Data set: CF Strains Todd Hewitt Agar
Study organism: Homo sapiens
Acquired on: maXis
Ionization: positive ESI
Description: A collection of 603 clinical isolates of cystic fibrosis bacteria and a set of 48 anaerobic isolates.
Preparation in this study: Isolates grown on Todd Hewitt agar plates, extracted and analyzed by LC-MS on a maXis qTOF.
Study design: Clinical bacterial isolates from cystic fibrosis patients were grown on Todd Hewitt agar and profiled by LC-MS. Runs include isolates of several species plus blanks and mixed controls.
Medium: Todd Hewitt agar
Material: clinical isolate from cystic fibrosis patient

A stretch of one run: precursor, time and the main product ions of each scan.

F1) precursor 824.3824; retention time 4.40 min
<pre>
	212.100 [0.187]
	229.154 [1.000]
	230.114 [0.327]
	230.155 [0.276]
	244.130 [0.524]
	263.141 [0.339]
	287.147 [0.289]
	288.118 [0.286]
	344.179 [0.190]
	360.192 [0.365]
	440.253 [0.696]
	441.259 [0.428]
	459.294 [0.205]
	491.178 [0.534]
	492.185 [0.192]
	534.215 [0.205]
	535.233 [0.198]
	544.213 [0.246]
	556.305 [0.185]
	562.211 [0.868]
	562.298 [0.198]
	563.211 [0.283]
	647.305 [0.433]
	656.341 [0.208]
	660.276 [0.220]
	755.377 [0.289]
	822.449 [0.240]
	824.386 [0.185]
</pre>

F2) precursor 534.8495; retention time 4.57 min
<pre>
	118.976 [0.119]
	144.035 [0.137]
	183.888 [0.172]
	188.008 [0.607]
	189.015 [0.096]
	245.028 [0.088]
	260.889 [0.076]
	278.888 [0.098]
	293.858 [0.349]
	294.839 [0.186]
	298.274 [0.080]
	300.886 [0.102]
	301.876 [0.529]
	302.883 [1.000]
	303.885 [0.344]
	303.921 [0.079]
	304.883 [0.116]
	319.879 [0.093]
	320.882 [0.080]
	346.865 [0.098]
	347.845 [0.189]
	348.855 [0.693]
	349.854 [0.150]
	350.909 [0.095]
	361.838 [0.082]
	365.849 [0.081]
	409.071 [0.080]
	534.852 [0.202]
</pre>

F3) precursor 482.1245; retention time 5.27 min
<pre>
	72.084 [0.165]
	106.917 [0.167]
	112.019 [0.154]
	142.063 [0.137]
	144.889 [0.135]
	176.024 [0.126]
	177.968 [0.156]
	183.109 [0.139]
	190.032 [0.664]
	201.034 [0.141]
	202.111 [0.126]
	207.068 [0.135]
	209.127 [0.165]
	224.019 [0.156]
	249.068 [0.245]
	267.067 [0.143]
	295.057 [1.000]
	296.062 [0.351]
	297.047 [0.275]
	298.131 [0.121]
	331.171 [0.126]
	348.032 [0.124]
	360.242 [0.124]
	364.978 [0.130]
	381.082 [0.176]
	394.258 [0.141]
	427.141 [0.130]
	447.278 [0.132]
</pre>

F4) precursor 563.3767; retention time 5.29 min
<pre>
	140.963 [0.135]
	149.014 [0.141]
	166.152 [0.171]
	188.963 [0.190]
	192.113 [0.162]
	205.144 [0.150]
	206.965 [0.183]
	237.148 [0.135]
	259.141 [0.202]
	260.962 [0.131]
	264.911 [0.131]
	273.104 [0.171]
	283.142 [0.153]
	313.157 [0.174]
	338.826 [0.131]
	353.195 [0.131]
	356.666 [0.138]
	367.069 [0.183]
	370.141 [0.153]
	374.018 [0.135]
	389.229 [0.180]
	410.860 [0.187]
	418.027 [0.131]
	476.007 [0.174]
	479.944 [0.128]
	525.106 [0.135]
	560.843 [0.165]
	563.375 [1.000]
</pre>

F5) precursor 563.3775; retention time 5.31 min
<pre>
	84.054 [0.114]
	110.075 [0.111]
	131.002 [0.098]
	132.004 [0.072]
	164.929 [0.087]
	183.142 [0.109]
	202.118 [0.105]
	253.047 [0.074]
	278.108 [0.072]
	293.134 [0.105]
	300.908 [0.090]
	314.171 [0.077]
	331.211 [0.072]
	340.926 [0.071]
	342.249 [0.093]
	358.964 [0.082]
	365.658 [0.087]
	372.885 [0.105]
	374.919 [0.074]
	379.955 [0.071]
	380.133 [0.071]
	385.957 [0.081]
	432.854 [0.079]
	451.091 [0.072]
	481.182 [0.077]
	507.814 [0.092]
	552.827 [0.082]
	563.379 [1.000]
</pre>

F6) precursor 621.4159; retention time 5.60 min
<pre>
	128.089 [0.122]
	136.006 [0.092]
	145.013 [0.111]
	155.083 [0.085]
	167.024 [0.154]
	195.109 [0.092]
	196.962 [0.100]
	229.153 [0.122]
	231.988 [0.103]
	235.123 [0.105]
	238.031 [0.126]
	240.898 [0.096]
	255.004 [0.096]
	295.190 [0.115]
	350.938 [0.139]
	365.878 [0.088]
	381.017 [0.098]
	397.100 [0.092]
	399.111 [0.126]
	407.844 [0.088]
	410.051 [0.100]
	475.196 [0.109]
	503.165 [0.098]
	569.976 [0.137]
	579.345 [0.098]
	581.754 [0.109]
	619.393 [0.137]
	621.417 [1.000]
</pre>

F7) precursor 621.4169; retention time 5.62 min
<pre>
	131.004 [0.073]
	143.045 [0.101]
	161.008 [0.080]
	202.115 [0.076]
	249.074 [0.078]
	348.963 [0.073]
	354.211 [0.084]
	360.019 [0.080]
	376.864 [0.105]
	387.971 [0.075]
	389.998 [0.112]
	390.217 [0.080]
	394.829 [0.078]
	399.238 [0.072]
	400.108 [0.112]
	401.131 [0.100]
	409.990 [0.080]
	424.994 [0.080]
	440.100 [0.095]
	454.924 [0.100]
	468.025 [0.080]
	473.412 [0.076]
	487.964 [0.084]
	492.855 [0.076]
	527.469 [0.081]
	540.015 [0.130]
	619.125 [0.090]
	621.417 [1.000]
</pre>

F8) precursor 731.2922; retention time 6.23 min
<pre>
	86.096 [0.112]
	117.091 [0.143]
	131.003 [0.118]
	173.058 [0.112]
	218.145 [0.160]
	292.215 [0.131]
	298.212 [0.127]
	311.263 [0.122]
	313.142 [0.141]
	313.350 [0.105]
	315.144 [0.112]
	317.174 [0.105]
	323.041 [0.124]
	353.272 [0.143]
	381.024 [0.148]
	383.258 [0.110]
	390.802 [0.129]
	410.207 [0.114]
	437.191 [1.000]
	438.146 [0.112]
	438.194 [0.308]
	462.989 [0.112]
	463.057 [0.108]
	487.902 [0.124]
	511.088 [0.105]
	526.806 [0.129]
	591.528 [0.110]
	675.111 [0.114]
</pre>

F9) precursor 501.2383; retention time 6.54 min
<pre>
	110.065 [0.144]
	123.150 [0.120]
	131.001 [0.140]
	164.924 [0.140]
	167.209 [0.107]
	175.120 [0.129]
	226.115 [0.127]
	227.082 [0.146]
	261.046 [0.116]
	263.180 [0.111]
	317.147 [0.419]
	318.142 [0.177]
	320.087 [0.124]
	334.915 [0.109]
	335.151 [0.830]
	335.212 [0.116]
	336.154 [0.157]
	337.157 [0.107]
	353.163 [0.736]
	353.208 [0.203]
	354.175 [0.151]
	374.169 [0.127]
	385.153 [0.109]
	398.262 [0.142]
	409.186 [1.000]
	410.192 [0.153]
	444.160 [0.109]
	461.204 [0.131]
</pre>

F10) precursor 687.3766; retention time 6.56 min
<pre>
	52.063 [0.072]
	171.100 [0.056]
	185.037 [0.063]
	187.158 [0.065]
	217.084 [0.057]
	275.082 [0.052]
	293.161 [0.060]
	295.101 [0.054]
	317.144 [0.054]
	323.152 [0.064]
	335.150 [0.269]
	336.155 [0.054]
	339.144 [0.059]
	339.994 [0.057]
	347.031 [0.060]
	353.167 [0.136]
	367.027 [0.062]
	401.928 [0.057]
	409.190 [1.000]
	410.194 [0.268]
	411.191 [0.068]
	430.083 [0.059]
	431.184 [0.058]
	469.200 [0.051]
	579.100 [0.067]
	595.335 [0.080]
	597.110 [0.056]
	685.342 [0.054]
</pre>

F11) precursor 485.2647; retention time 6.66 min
<pre>
	123.116 [0.069]
	133.084 [0.083]
	195.009 [0.063]
	197.157 [0.079]
	221.141 [0.073]
	251.244 [0.069]
	278.976 [0.070]
	300.841 [0.078]
	302.990 [0.075]
	313.139 [0.063]
	317.138 [0.085]
	325.267 [0.203]
	326.265 [0.071]
	331.203 [0.065]
	335.784 [0.063]
	364.153 [0.066]
	366.045 [0.069]
	368.071 [0.071]
	375.176 [0.063]
	388.284 [0.085]
	395.853 [0.068]
	413.031 [0.063]
	427.222 [0.129]
	445.232 [1.000]
	446.233 [0.118]
	460.196 [0.080]
	461.195 [0.091]
	467.352 [0.068]
</pre>

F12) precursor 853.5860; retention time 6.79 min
<pre>
	175.128 [0.065]
	188.958 [0.090]
	218.090 [0.113]
	219.107 [0.075]
	368.832 [0.066]
	391.138 [0.088]
	399.362 [0.131]
	433.049 [0.090]
	442.135 [0.072]
	483.182 [0.072]
	524.269 [0.074]
	544.711 [0.068]
	565.014 [0.083]
	567.407 [0.061]
	579.130 [0.072]
	605.237 [0.084]
	645.115 [0.081]
	666.962 [0.063]
	724.952 [0.065]
	733.019 [0.108]
	739.054 [0.063]
	743.075 [0.104]
	756.487 [0.075]
	767.324 [0.063]
	808.008 [0.118]
	810.022 [0.065]
	849.635 [0.124]
	853.584 [1.000]
</pre>
